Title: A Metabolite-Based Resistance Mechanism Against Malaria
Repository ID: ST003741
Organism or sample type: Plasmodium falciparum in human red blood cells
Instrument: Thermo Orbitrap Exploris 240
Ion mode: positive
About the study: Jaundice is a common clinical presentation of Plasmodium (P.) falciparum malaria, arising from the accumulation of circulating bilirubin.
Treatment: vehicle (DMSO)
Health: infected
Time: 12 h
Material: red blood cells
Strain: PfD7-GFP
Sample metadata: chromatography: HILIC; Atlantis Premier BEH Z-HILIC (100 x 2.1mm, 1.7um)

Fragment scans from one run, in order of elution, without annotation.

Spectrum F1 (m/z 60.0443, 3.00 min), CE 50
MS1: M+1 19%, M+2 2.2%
60.044:999 43.018:315 42.034:11

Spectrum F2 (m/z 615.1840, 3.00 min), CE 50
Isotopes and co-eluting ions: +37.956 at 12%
615.183:999 497.157:819 556.171:801 496.150:565 482.134:167 498.146:128 495.143:126 557.159:107 481.128:95 467.109:55 555.167:51 480.122:42 466.097:34 483.129:32 468.117:30 501.711:27

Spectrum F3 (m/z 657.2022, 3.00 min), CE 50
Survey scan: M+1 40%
438.825:999 538.781:898 238.978:788 235.279:743

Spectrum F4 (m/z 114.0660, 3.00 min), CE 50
44.049:999 114.066:965

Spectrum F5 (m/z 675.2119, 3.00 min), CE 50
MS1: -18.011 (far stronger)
617.181:999 76.826:707 134.619:658 142.220:651 79.167:637 104.743:625 130.080:621

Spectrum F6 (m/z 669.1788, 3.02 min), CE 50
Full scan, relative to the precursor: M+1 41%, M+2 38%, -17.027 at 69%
616.178:999 498.155:696 557.164:610 497.144:333 429.350:225 324.849:189

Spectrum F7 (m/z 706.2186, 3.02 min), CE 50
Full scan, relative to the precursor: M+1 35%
616.179:999 557.167:948 498.147:502 497.143:299

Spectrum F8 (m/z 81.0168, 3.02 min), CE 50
81.017:999 65.994:291 63.006:122 67.339:75 40.857:75 41.647:73

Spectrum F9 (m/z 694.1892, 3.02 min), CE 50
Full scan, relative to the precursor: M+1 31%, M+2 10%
616.181:999 557.164:879 498.149:760 93.928:307 497.136:293 599.139:275 221.777:260 80.044:259 256.299:254

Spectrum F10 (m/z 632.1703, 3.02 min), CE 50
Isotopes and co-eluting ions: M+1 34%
632.175:999 573.161:456 471.128:327 485.141:275 434.698:250 205.216:242 467.758:240

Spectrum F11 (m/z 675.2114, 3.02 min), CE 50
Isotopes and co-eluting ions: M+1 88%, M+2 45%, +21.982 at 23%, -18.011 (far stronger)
133.114:999 244.907:912 151.859:849 483.122:801 129.895:759

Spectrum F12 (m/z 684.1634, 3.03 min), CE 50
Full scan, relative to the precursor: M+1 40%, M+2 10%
521.141:999 594.173:556 612.181:216 498.149:209 656.173:179 638.164:166 73.047:107 562.164:107 141.908:104

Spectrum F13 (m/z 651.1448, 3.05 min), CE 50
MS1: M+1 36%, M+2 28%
615.170:999 497.144:556 483.127:493 557.164:471 498.150:380 542.138:311 651.151:275 482.118:222 481.115:192 541.132:176 616.175:169 556.159:138 496.138:132 592.139:88 600.148:83 206.845:62 82.997:59

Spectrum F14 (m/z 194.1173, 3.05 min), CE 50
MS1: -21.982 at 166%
135.044:999 194.119:570 164.211:189

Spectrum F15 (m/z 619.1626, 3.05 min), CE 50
560.168:999 501.149:941 500.150:651 499.147:446 498.145:180 559.169:156 558.165:147 486.129:141 485.128:132 484.125:123 497.144:70

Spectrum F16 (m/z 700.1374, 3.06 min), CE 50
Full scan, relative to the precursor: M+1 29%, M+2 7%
617.181:999 139.807:862 652.942:738 108.852:707 173.466:703 130.568:681

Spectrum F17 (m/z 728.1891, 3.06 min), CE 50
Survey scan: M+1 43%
521.139:999 594.175:815 656.169:571 93.107:491

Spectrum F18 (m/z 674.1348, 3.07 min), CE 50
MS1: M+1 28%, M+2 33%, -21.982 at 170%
498.151:999 616.177:919 557.165:894 497.151:610 137.949:334 113.995:308

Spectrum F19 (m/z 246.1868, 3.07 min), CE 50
188.070:999 66.468:618 94.169:600 60.467:570 134.501:552 134.118:536 61.160:535 53.422:488

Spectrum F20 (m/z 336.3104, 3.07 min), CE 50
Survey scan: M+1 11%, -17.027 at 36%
214.158:999 51.063:979 55.985:951 71.074:940 156.094:916

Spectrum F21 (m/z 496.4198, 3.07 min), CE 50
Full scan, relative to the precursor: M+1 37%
123.970:999 165.000:988 72.980:972 239.911:941 99.927:918 247.936:848

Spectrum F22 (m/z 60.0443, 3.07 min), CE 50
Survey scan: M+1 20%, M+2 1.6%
60.044:999 43.018:313 42.034:11

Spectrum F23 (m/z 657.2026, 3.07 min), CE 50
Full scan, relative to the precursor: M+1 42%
117.194:999 103.496:992 338.442:964 147.975:851 119.518:819

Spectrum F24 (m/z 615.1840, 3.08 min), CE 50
615.183:999 497.156:779 556.171:678 496.150:500 482.136:150 498.150:148 557.161:119 481.125:100 555.166:95 495.144:82 483.133:57 480.119:55 467.108:43 466.104:29 468.113:27 469.134:26 102.137:26

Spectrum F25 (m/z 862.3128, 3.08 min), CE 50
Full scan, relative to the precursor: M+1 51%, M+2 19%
616.177:999 557.164:768 498.151:536 497.142:336 483.130:129 468.102:35

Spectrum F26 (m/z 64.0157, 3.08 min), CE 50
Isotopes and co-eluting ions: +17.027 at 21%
42.224:999 42.166:872

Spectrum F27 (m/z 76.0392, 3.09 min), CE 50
76.039:999 41.483:272

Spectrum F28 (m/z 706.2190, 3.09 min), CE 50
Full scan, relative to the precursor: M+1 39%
616.178:999 557.164:690 497.145:418 498.150:299 196.844:175

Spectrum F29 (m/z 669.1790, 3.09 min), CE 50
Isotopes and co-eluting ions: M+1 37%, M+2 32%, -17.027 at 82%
616.177:999 557.161:443 498.147:243 272.982:223 247.998:215 580.871:214 300.671:209 353.150:205

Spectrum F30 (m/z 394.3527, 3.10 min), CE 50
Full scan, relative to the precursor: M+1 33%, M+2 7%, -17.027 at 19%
394.348:999 89.060:657 134.096:523 52.045:518 84.905:503
